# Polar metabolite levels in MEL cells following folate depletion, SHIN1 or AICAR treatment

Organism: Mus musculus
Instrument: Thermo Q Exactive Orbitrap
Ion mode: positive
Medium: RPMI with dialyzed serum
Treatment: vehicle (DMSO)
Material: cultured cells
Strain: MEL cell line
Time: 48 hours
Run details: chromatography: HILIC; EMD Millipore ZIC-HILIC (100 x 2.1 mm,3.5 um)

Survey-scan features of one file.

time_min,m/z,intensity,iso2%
1.79,81.506,1.8e6,-
1.79,84.396,1.6e6,-
1.79,690.543,1.5e6,-
1.79,336.326,1.4e6,-
1.79,392.346,1.4e6,-
1.79,259.154,1.3e6,-
1.79,743.578,1.2e6,-
1.79,417.358,1.1e6,-
1.79,692.522,9.8e5,-
1.79,81.170,9.0e5,-
1.79,730.574,9.0e5,-
1.79,752.520,8.2e5,-
1.79,335.011,8.1e5,-
1.79,78.280,7.9e5,-
1.79,84.395,7.7e5,-
1.79,79.841,7.5e5,-
1.79,81.504,7.4e5,-
1.79,389.112,6.2e5,9
1.79,82.731,5.5e5,-
1.79,91.717,5.4e5,-
1.79,354.337,5.2e5,-
1.79,812.545,4.8e5,-
1.79,721.556,4.6e5,-
1.79,803.598,4.3e5,-
1.79,87.287,3.9e5,-
1.79,84.061,3.8e5,-
1.79,86.951,3.8e5,-
1.79,826.595,3.6e5,-
1.79,862.629,3.5e5,-
1.79,343.321,3.4e5,-
1.79,540.096,3.2e5,-
1.79,839.633,3.1e5,-
1.79,420.319,2.9e5,-
1.79,326.305,2.9e5,-
1.79,78.391,2.9e5,-
1.79,82.951,2.5e5,-
1.79,452.395,2.2e5,-
1.82,84.620,1.9e6,-
1.82,796.621,1.9e6,-
1.82,409.372,1.7e6,-
1.82,81.393,1.7e6,-
1.82,815.636,1.6e6,-
1.82,676.491,1.5e6,-
1.82,87.511,1.5e6,-
1.82,766.573,1.4e6,-
1.82,436.400,1.2e6,-
1.82,716.523,1.1e6,-
1.82,310.310,1.1e6,-
1.82,748.547,1.1e6,-
1.82,534.255,1.1e6,5
1.82,726.543,1.0e6,-
1.82,380.337,1.0e6,-
1.82,690.507,1.0e6,-
1.82,352.321,9.7e5,-
1.82,701.559,9.2e5,-
1.82,399.251,9.2e5,-
1.82,185.081,6.2e5,-
1.82,297.082,6.1e5,10
1.82,406.353,5.8e5,-
1.82,406.280,4.8e5,-
1.82,396.295,4.7e5,-
1.82,370.296,4.2e5,-
1.82,84.732,4.2e5,-
1.82,458.348,4.1e5,-
1.82,799.604,3.9e5,-
1.82,82.953,3.9e5,-
1.82,383.204,3.8e5,-
1.82,674.512,3.7e5,-
1.82,502.375,3.4e5,-
1.82,334.311,3.4e5,-
1.82,797.588,3.4e5,-
1.82,546.401,3.2e5,-
1.82,512.343,3.1e5,-
1.82,420.378,3.0e5,-
1.82,85.842,2.7e5,-
1.82,275.258,2.4e5,-
1.82,432.369,2.3e5,-
1.82,392.255,1.1e6,-
1.84,768.551,2.0e6,-
1.84,413.324,1.5e6,-
1.84,82.955,1.1e6,-
1.84,223.064,1.0e6,-
1.84,305.160,7.1e5,-
1.84,125.000,5.2e5,-
1.84,650.476,4.7e5,-
1.84,83.067,4.5e5,-
1.84,317.305,3.7e5,-
1.84,79.952,3.3e5,-
1.84,751.512,3.1e5,-
1.84,688.525,3.1e5,-
1.84,370.332,2.6e5,-
1.84,422.384,2.5e5,-
1.84,348.202,2.4e5,-
1.84,441.355,2.3e5,-
1.84,293.175,2.2e5,-
1.85,409.281,6.5e5,-
1.85,394.353,3.4e5,-
1.85,284.295,2.3e5,-
1.86,732.587,2.0e6,-
1.86,327.008,1.7e6,100
1.86,421.317,1.6e6,-
1.86,720.551,1.4e6,-
1.86,800.616,1.2e6,-
1.86,393.259,1.0e6,-
1.86,296.258,9.4e5,-
1.86,84.619,9.2e5,-
1.86,304.175,8.7e5,-
1.86,87.509,7.7e5,-
1.86,79.841,7.4e5,-
1.86,387.193,6.6e5,-
1.86,798.635,6.1e5,-
1.86,740.559,6.0e5,-
1.86,294.206,5.4e5,-
1.86,82.732,5.1e5,-
1.86,449.349,4.8e5,-
1.86,434.313,4.4e5,-
1.86,85.846,4.2e5,-
1.86,393.265,4.1e5,-
1.86,759.602,4.0e5,-
1.86,439.339,4.0e5,-
1.86,703.546,3.8e5,-
1.86,334.186,3.6e5,-
1.86,324.290,3.4e5,-
1.86,385.293,3.3e5,-
1.86,376.234,3.3e5,-
1.86,291.194,2.9e5,-
1.86,358.368,2.7e5,-
1.86,482.405,2.7e5,-
1.86,344.098,2.6e5,-
1.86,466.175,2.5e5,-
1.86,432.238,2.4e5,-
1.86,353.305,2.3e5,-
1.86,87.622,2.3e5,-
1.87,275.112,8.9e5,-
1.87,325.212,5.1e5,-
1.89,280.264,1.5e6,-
1.89,299.162,1.1e6,-
1.89,311.197,1.0e6,-
1.89,363.311,9.0e5,-
1.89,728.559,7.3e5,-
1.89,331.002,6.8e5,-
1.89,552.266,6.7e5,-
1.89,778.583,6.6e5,-
1.89,283.283,6.0e5,-
1.89,308.134,4.7e5,-
1.89,704.553,4.6e5,-
1.89,550.387,4.6e5,-
1.89,675.543,4.0e5,-
1.89,79.840,3.6e5,-
1.89,415.212,3.5e5,-
1.89,316.212,3.5e5,-
1.89,424.218,3.3e5,-
1.89,308.295,3.3e5,-
1.89,693.527,2.8e5,-
1.89,372.347,2.8e5,-
1.89,86.952,2.7e5,-
1.89,399.042,2.6e5,-
1.89,293.196,2.5e5,-
1.89,306.155,2.5e5,-
1.89,308.222,2.5e5,-
1.89,371.047,2.5e5,-
1.89,421.260,2.4e5,-
1.89,292.139,2.3e5,-
1.89,305.247,2.3e5,-
1.89,335.279,2.3e5,-
1.89,269.175,2.2e5,-
1.89,345.154,7.3e5,-
1.89,297.181,5.2e5,-
1.91,87.398,1.3e6,-
1.91,171.138,4.8e5,-
1.91,256.264,4.4e5,-
1.91,466.330,3.7e5,-
1.91,288.253,3.5e5,-
1.91,335.222,3.4e5,-
1.91,310.238,3.1e5,-
1.91,322.186,2.9e5,-
1.91,251.000,2.3e5,-
1.91,271.227,2.3e5,-
1.92,320.170,3.3e5,-
1.94,736.577,7.6e5,-
1.94,278.248,5.7e5,-
1.94,311.186,5.1e5,-
1.94,255.061,4.3e5,-
1.94,328.321,3.7e5,-
1.94,524.299,3.2e5,-
1.94,423.275,3.1e5,-
1.94,292.227,2.9e5,-
1.94,526.378,2.8e5,-
1.94,467.302,2.7e5,-
1.94,526.315,2.7e5,-
1.94,271.154,2.6e5,-
1.94,297.262,2.5e5,-
1.94,297.242,2.4e5,-
1.96,311.233,1.7e6,4
1.96,239.128,7.3e5,-
1.96,183.078,6.2e5,-
1.96,283.165,6.1e5,-
1.96,583.325,5.8e5,-
1.96,325.249,5.8e5,-
1.96,312.253,4.8e5,-
